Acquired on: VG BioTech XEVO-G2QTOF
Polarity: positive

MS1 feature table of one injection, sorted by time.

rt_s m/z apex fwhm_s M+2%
47 338.840 3.6e2 1 -
47 656.706 4.0e2 1 -
47 656.720 3.4e2 1 -
47 338.850 2.7e2 1 -
47 740.671 3.4e2 1 -
47 420.953 2.8e2 1 -
48 504.769 3.9e2 2 -
48 574.883 2.7e2 1 -
48 964.554 2.6e2 1 -
48 462.765 5.2e2 1 -
48 223.024 5.8e2 3 -
48 376.804 3.9e2 1 -
48 211.008 3.3e2 1 -
48 546.736 6.3e2 1 -
48 376.809 4.2e2 2 -
48 630.819 4.0e2 1 -
48 1214.430 3.4e2 2 -
48 404.820 3.6e2 1 -
48 1006.510 3.4e2 2 -
48 628.813 6.1e2 2 -
48 1132.464 5.8e2 2 -
48 390.945 3.6e2 1 -
48 921.568 3.3e2 1 -
49 1088.485 2.7e2 1 -
49 1046.502 6.3e2 1 105
49 1216.412 4.4e2 1 -
49 630.682 3.3e2 2 -
49 544.856 5.9e2 2 -
49 1006.532 4.9e2 1 -
49 459.768 4.4e2 2 -
49 1216.458 4.3e2 1 -
49 921.552 2.9e2 2 -
49 1050.534 2.8e2 1 -
49 1216.432 4.6e2 1 -
49 1130.453 4.4e2 1 -
49 1089.488 4.0e2 1 -
49 1090.467 3.5e2 1 -
49 164.072 2.6e2 1 -
49 1300.384 3.7e2 1 -
49 1134.459 3.6e2 2 -
49 630.697 3.3e2 1 -
49 1092.492 3.1e2 1 -
49 1218.410 3.0e2 1 -
49 1050.488 4.9e2 1 -
49 1048.479 4.6e2 2 -
49 882.580 2.6e2 1 -
49 1047.522 3.1e2 1 -
49 798.614 3.1e2 1 -
49 293.848 2.7e2 1 -
49 132.133 2.6e2 1 -
49 634.638 3.4e2 1 -
49 545.731 3.4e2 2 -
49 964.559 3.3e2 1 -
50 231.989 6.0e2 3 -
50 210.883 4.7e2 1 -
50 718.616 3.6e2 1 -
50 754.798 3.3e2 1 -
50 628.707 3.2e2 1 -
50 548.693 5.6e2 1 -
50 716.612 5.1e2 1 -
50 634.659 4.2e2 2 -
50 588.884 4.2e2 1 -
50 571.751 3.3e2 2 -
50 754.578 2.6e2 1 -
50 464.729 6.0e2 1 -
50 588.876 5.5e2 2 -
50 517.812 4.2e2 1 -
50 571.762 4.0e2 1 -
50 296.802 3.5e2 1 -
50 630.778 3.1e2 1 -
50 628.796 2.6e2 1 -
50 601.764 6.2e2 1 -
50 603.770 4.6e2 1 -
50 487.795 4.0e2 1 -
50 433.848 3.8e2 1 -
50 628.781 3.5e2 1 -
50 382.764 3.4e2 1 -
50 532.700 4.5e2 1 -
50 294.934 4.4e2 1 -
50 321.874 3.7e2 1 -
50 519.809 3.0e2 1 -
50 293.855 2.8e2 1 -
50 448.740 2.7e2 1 -
50 558.834 2.6e2 1 -
50 447.983 2.9e2 1 -
50 547.055 2.7e2 1 -
50 376.896 5.9e2 1 -
51 282.816 5.3e2 1 -
51 672.836 4.8e2 1 -
51 534.695 3.3e2 1 -
51 298.804 2.7e2 0 -
51 463.094 5.8e2 1 -
51 450.743 3.0e2 1 -
51 259.987 2.8e2 1 -
51 410.921 2.7e2 1 -
51 112.896 6.2e2 2 -
51 365.983 5.0e2 1 -
51 435.051 5.0e2 1 -
51 408.924 4.8e2 1 -
51 153.948 3.4e2 1 -
51 463.102 5.0e2 1 -
51 382.861 3.7e2 1 -
51 114.893 3.4e2 2 -
51 421.041 5.6e2 1 -
51 324.963 5.3e2 1 -
51 425.141 3.7e2 1 -
51 380.882 3.4e2 1 -
51 209.976 2.9e2 1 -
51 247.914 6.3e2 2 -
51 351.975 4.9e2 1 -
51 378.981 3.5e2 1 -
51 219.027 3.5e2 1 -
51 396.872 4.0e2 1 -
51 383.850 3.8e2 1 -
51 321.847 2.6e2 1 -
51 223.993 5.5e2 1 -
51 207.206 4.5e2 1 -
51 114.104 3.7e2 1 -
52 407.008 6.2e2 1 -
52 349.230 4.2e2 1 -
52 209.960 3.9e2 2 -
52 157.108 4.2e2 1 -
52 134.044 3.1e2 1 -
52 156.079 2.9e2 2 -
52 399.145 2.9e2 1 -
52 349.008 6.1e2 1 -
52 156.076 5.0e2 1 -
52 245.182 3.4e2 1 -
52 348.778 2.8e2 1 -
52 449.736 3.1e2 1 -
52 171.017 4.4e2 1 -
52 351.982 3.4e2 1 -
52 314.807 3.1e2 1 -
52 414.753 6.0e2 1 -
52 133.061 5.4e2 2 -
52 515.703 5.4e2 1 -
52 325.937 3.6e2 1 -
52 459.867 3.5e2 0 -
52 348.864 2.9e2 1 -
52 376.800 6.0e2 1 -
52 249.039 4.9e2 1 -
52 134.046 4.6e2 2 -
52 310.831 4.6e2 1 -
52 446.766 2.6e2 1 -
52 187.032 3.8e2 2 -
53 189.136 5.8e2 1 -
53 208.977 4.7e2 1 -
53 313.795 4.5e2 1 -
53 341.822 4.3e2 1 -
53 275.846 4.0e2 1 -
53 381.081 5.6e2 1 -
53 442.769 4.5e2 0 -
53 322.968 3.5e2 1 -
53 223.971 3.0e2 2 -
53 102.055 3.9e2 3 -
53 120.065 3.5e2 2 -
53 388.905 3.3e2 1 -
53 270.207 3.2e2 1 -
53 275.856 2.8e2 1 -
53 265.113 3.5e2 0 -
54 296.065 6.3e2 1 -
54 381.078 4.4e2 1 -
54 249.038 4.1e2 1 -
54 322.964 3.6e2 0 -
54 177.060 3.4e2 1 -
54 285.015 3.1e2 3 -
54 215.017 4.4e2 3 -
55 219.025 5.2e2 1 -
55 310.830 3.3e2 1 -
55 159.079 5.7e2 2 -
55 219.029 5.4e2 3 -
55 176.099 3.7e2 1 -
55 381.077 3.5e2 1 -
56 247.056 2.7e2 1 -
56 265.113 3.9e2 2 -
56 407.906 4.9e2 1 -
56 369.947 3.4e2 1 -
56 372.926 2.8e2 1 -
56 353.080 4.0e2 1 -
56 407.898 3.2e2 1 -
56 265.111 5.0e2 2 -
56 273.974 3.8e2 1 -
56 138.056 5.2e2 2 -
56 159.076 3.4e2 3 -
56 504.993 2.8e2 1 -
56 304.155 2.8e2 1 -
56 431.078 4.4e2 1 -
57 353.088 5.5e2 2 -
57 662.091 4.0e2 0 -
57 564.998 3.6e2 1 -
57 191.104 4.1e2 2 -
57 344.125 3.5e2 2 -
57 134.055 2.7e2 0 -
57 205.080 2.6e2 2 -
57 370.172 5.4e2 1 -
57 369.941 2.8e2 1 -
57 565.009 3.5e2 1 -
57 203.151 4.6e2 3 -
57 372.114 3.4e2 3 -
57 198.039 5.0e2 0 -
